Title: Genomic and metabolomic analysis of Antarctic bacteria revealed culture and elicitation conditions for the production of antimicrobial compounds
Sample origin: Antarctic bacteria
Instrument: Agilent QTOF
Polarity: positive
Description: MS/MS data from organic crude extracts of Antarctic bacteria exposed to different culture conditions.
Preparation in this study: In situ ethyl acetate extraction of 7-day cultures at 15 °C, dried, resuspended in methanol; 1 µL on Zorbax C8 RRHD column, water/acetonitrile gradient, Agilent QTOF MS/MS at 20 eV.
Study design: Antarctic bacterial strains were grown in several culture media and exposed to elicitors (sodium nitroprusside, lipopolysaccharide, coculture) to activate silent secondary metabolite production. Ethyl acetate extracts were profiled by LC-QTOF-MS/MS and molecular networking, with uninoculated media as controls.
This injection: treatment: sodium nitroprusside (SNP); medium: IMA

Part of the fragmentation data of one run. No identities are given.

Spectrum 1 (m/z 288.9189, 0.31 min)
m/z = 54.033,56.967,68.963,85.051,90.974,98.974
norm. int. = 0.427,0.246,1.000,0.037,0.466,0.186

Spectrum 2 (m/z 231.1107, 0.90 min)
m/z = 51.015,54.024,56.039,65.010,65.028,66.030,67.033,75.009,77.026,80.037,81.031,90.029,91.040,103.035,104.035,106.049,116.040,117.037,132.057,134.037,142.040,145.030
norm. int. = 0.363,0.093,0.076,0.075,0.581,0.086,0.098,0.118,0.742,0.083,0.087,0.115,1.000,0.202,0.108,0.085,0.094,0.212,0.080,0.129,0.070,0.080

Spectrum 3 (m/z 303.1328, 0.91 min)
m/z = 51.014,54.025,55.031,61.016,94.048,115.034,116.037,117.037,127.030,140.025,152.033,154.037,167.039,168.043,169.048,181.043,193.045,194.052,195.058,196.059,205.042,206.046
norm. int. = 0.065,0.097,0.064,0.097,0.083,1.000,0.105,0.077,0.071,0.254,0.053,0.091,0.236,0.066,0.103,0.159,0.075,0.098,0.140,0.075,0.109,0.157

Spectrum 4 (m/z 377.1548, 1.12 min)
m/z = 67.018,68.041,81.035,83.036,95.050,110.059,120.040,121.026,132.043,134.047,136.070,143.054,146.041,148.030,149.029,158.019,161.061,201.039,202.044,215.051,216.063,217.063
norm. int. = 0.209,0.283,0.119,0.159,0.121,0.166,0.244,0.169,0.165,0.156,0.139,0.110,0.113,0.170,0.158,0.115,0.190,0.869,0.210,0.124,1.000,0.276

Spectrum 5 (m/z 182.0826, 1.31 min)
m/z = 51.023,56.932,63.022,64.030,65.037,75.021,76.028,77.037,78.041,82.025,86.016,88.030,89.039,90.047,101.037,102.051,113.037,115.054,125.037,126.045,127.048,178.047
norm. int. = 0.495,0.105,0.125,0.099,0.130,0.539,0.122,1.000,0.145,0.120,0.123,0.096,0.085,0.114,0.171,0.131,0.102,0.110,0.148,0.280,0.158,0.103

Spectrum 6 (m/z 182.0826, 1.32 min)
m/z = 51.022,52.026,55.016,63.022,74.014,75.022,77.038,78.046,87.023,89.033,90.041,91.053,99.019,101.041,103.054,113.037,115.053,126.048,127.052,128.044,154.063,179.054
norm. int. = 0.726,0.137,0.130,0.413,0.213,0.617,1.000,0.114,0.173,0.158,0.104,0.156,0.092,0.155,0.135,0.224,0.286,0.137,0.475,0.333,0.144,0.096

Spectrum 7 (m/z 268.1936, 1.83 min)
m/z = 51.021,63.021,65.037,66.045,77.038,80.049,90.040,91.053,93.057,106.064,107.058,117.057,118.064,119.067,128.060,139.053,166.062,167.071,168.079,169.085,182.093,183.092
norm. int. = 0.138,0.125,0.159,0.154,0.654,0.368,0.121,0.340,0.222,0.115,0.677,0.121,0.449,0.161,0.180,0.120,0.327,1.000,0.821,0.126,0.117,0.117

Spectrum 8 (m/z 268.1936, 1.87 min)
m/z = 52.011,65.031,66.038,77.027,80.039,91.041,92.035,107.047,115.040,117.041,118.053,127.040,128.046,129.054,139.036,140.035,140.046,166.047,167.052,168.061,169.063,184.074
norm. int. = 0.183,0.256,0.271,0.356,0.190,0.409,0.116,0.330,0.281,0.439,0.624,0.216,0.576,0.128,0.334,0.167,0.153,0.420,1.000,0.602,0.181,0.113

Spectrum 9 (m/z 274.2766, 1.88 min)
m/z = 55.037,55.048,56.042,57.063,58.059,68.041,70.057,71.060,88.066,207.214
norm. int. = 0.351,0.507,0.238,0.661,0.057,0.170,1.000,0.038,0.081,0.031

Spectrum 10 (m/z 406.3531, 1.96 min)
m/z = 55.047,56.042,57.063,58.057,68.040,70.056,71.062,72.070,74.050,86.086,88.063,89.065,118.070
norm. int. = 0.058,0.203,0.525,0.085,0.235,1.000,0.153,0.078,0.171,0.051,0.132,0.063,0.054

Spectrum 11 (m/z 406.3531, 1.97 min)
m/z = 55.035,57.063,58.046,58.062,68.041,70.058,72.072,86.087,88.069,102.079,105.058
norm. int. = 0.036,0.740,0.046,0.186,0.035,1.000,0.054,0.054,0.081,0.072,0.071

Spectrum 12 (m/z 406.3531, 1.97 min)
m/z = 55.032,55.048,56.041,57.026,57.064,58.058,60.038,68.041,69.058,70.057,71.060,81.056,84.071,85.039,88.066,100.068,102.078,202.003
norm. int. = 0.072,0.131,0.135,0.039,1.000,0.247,0.133,0.060,0.059,0.946,0.047,0.035,0.031,0.038,0.165,0.067,0.145,0.034

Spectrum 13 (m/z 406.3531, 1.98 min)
m/z = 55.046,57.063,58.058,70.056,71.060,72.071,82.052,84.069,85.041,86.088,88.065,89.066,91.044,92.039,102.081,114.074,142.056,144.084,178.055,218.060,247.049
norm. int. = 0.211,0.586,0.741,1.000,0.046,0.127,0.118,0.053,0.048,0.049,0.583,0.126,0.064,0.072,0.228,0.092,0.141,0.054,0.145,0.061,0.068

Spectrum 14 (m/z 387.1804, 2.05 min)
m/z = 57.064,77.029,79.045,91.044,103.042,105.059,106.063,147.098
norm. int. = 0.039,0.463,0.458,0.062,0.241,1.000,0.060,0.034

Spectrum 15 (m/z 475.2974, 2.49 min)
m/z = 57.079,58.084,69.080,77.052,91.069,95.065,105.086,152.090,153.094,175.043,215.062,251.087
norm. int. = 1.000,0.036,0.035,0.304,0.102,0.082,0.033,0.059,0.074,0.061,0.036,0.086

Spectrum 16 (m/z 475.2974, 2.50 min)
m/z = 55.063,57.080,77.052,78.055,91.070,95.065,105.087,131.106,147.140,152.091,153.094,157.029,168.083,171.106,175.046,215.063,251.087
norm. int. = 0.055,1.000,0.317,0.063,0.201,0.094,0.035,0.031,0.092,0.053,0.193,0.072,0.038,0.030,0.085,0.034,0.157

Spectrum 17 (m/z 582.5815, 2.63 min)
m/z = 55.048,57.027,57.063,67.045,68.053,69.062,70.058,71.062,71.079,72.083,81.061,83.076,85.093,88.066,89.046,95.078,97.090,102.078,106.075,107.077,111.104,311.256
norm. int. = 0.198,0.041,1.000,0.079,0.034,0.065,0.528,0.049,0.315,0.050,0.062,0.047,0.081,0.331,0.031,0.058,0.035,0.130,0.059,0.031,0.035,0.053

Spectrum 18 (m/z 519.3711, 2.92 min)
m/z = 57.070,58.071,77.037,91.054,95.047,105.067,119.083,147.118,156.019,174.031,250.063,251.065
norm. int. = 1.000,0.075,0.032,0.067,0.040,0.054,0.038,0.097,0.270,0.086,0.800,0.135

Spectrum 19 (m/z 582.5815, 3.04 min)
m/z = 55.064,57.079,67.065,68.060,69.081,70.076,71.080,71.097,72.096,73.038,81.083,83.099,84.098,85.114,88.091,89.096,95.103,102.110,106.099,198.156,199.165,311.348
norm. int. = 0.191,1.000,0.100,0.036,0.153,0.523,0.055,0.317,0.043,0.060,0.112,0.109,0.032,0.035,0.511,0.059,0.055,0.079,0.041,0.038,0.070,0.054

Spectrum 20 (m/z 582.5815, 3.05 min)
m/z = 55.064,56.057,56.067,57.081,58.078,58.084,60.056,67.066,69.083,70.078,71.099,81.086,83.101,85.115,88.092,95.104,97.118,102.111,106.109,107.106,199.170,311.346
norm. int. = 0.196,0.075,0.075,1.000,0.081,0.093,0.053,0.110,0.240,0.517,0.586,0.084,0.056,0.078,0.723,0.062,0.069,0.062,0.053,0.059,0.086,0.116

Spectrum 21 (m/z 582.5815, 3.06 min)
m/z = 55.063,57.080,67.068,69.043,69.082,70.076,71.097,73.039,81.082,85.117,88.091,89.095,91.068,95.107,102.108,106.105,109.119,126.110,198.167,249.108,294.079,311.347
norm. int. = 0.239,1.000,0.059,0.040,0.134,0.491,0.353,0.038,0.039,0.094,0.687,0.089,0.048,0.039,0.037,0.081,0.051,0.041,0.040,0.037,0.055,0.056

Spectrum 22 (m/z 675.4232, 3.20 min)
m/z = 55.051,57.068,83.049,85.029,89.057,131.083,174.129,184.095,347.243,364.260
norm. int. = 0.479,0.252,0.500,0.611,0.352,0.367,1.000,0.047,0.154,0.160

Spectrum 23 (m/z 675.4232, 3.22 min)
m/z = 57.035,57.070,69.033,69.068,81.067,91.049,93.068,107.048,119.044,119.082,146.092,147.042,157.082,174.128,175.128,180.048,198.126,216.091,347.234,433.270,454.387,491.269
norm. int. = 1.000,0.416,0.522,0.441,0.316,0.130,0.157,0.248,0.361,0.347,0.171,0.335,0.270,0.976,0.365,0.179,0.143,0.249,0.171,0.144,0.260,0.819

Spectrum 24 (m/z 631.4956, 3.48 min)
m/z = 57.069,147.114,156.018,170.036,174.030,184.050,212.080,226.099,230.093,250.061,251.065,268.143,306.123,307.125,308.127,362.187,363.186,418.250
norm. int. = 1.000,0.058,0.050,0.112,0.035,0.060,0.032,0.090,0.080,0.452,0.079,0.047,0.581,0.141,0.039,0.248,0.077,0.052

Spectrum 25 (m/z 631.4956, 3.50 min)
m/z = 57.069,77.038,121.067,125.088,147.116,148.117,156.018,170.034,174.032,184.050,212.082,226.099,230.090,240.114,250.061,251.065,282.160,306.124,307.127,362.182,363.189,418.246
norm. int. = 1.000,0.043,0.046,0.072,0.080,0.057,0.113,0.198,0.065,0.083,0.046,0.141,0.051,0.043,0.784,0.103,0.049,0.708,0.134,0.392,0.150,0.086
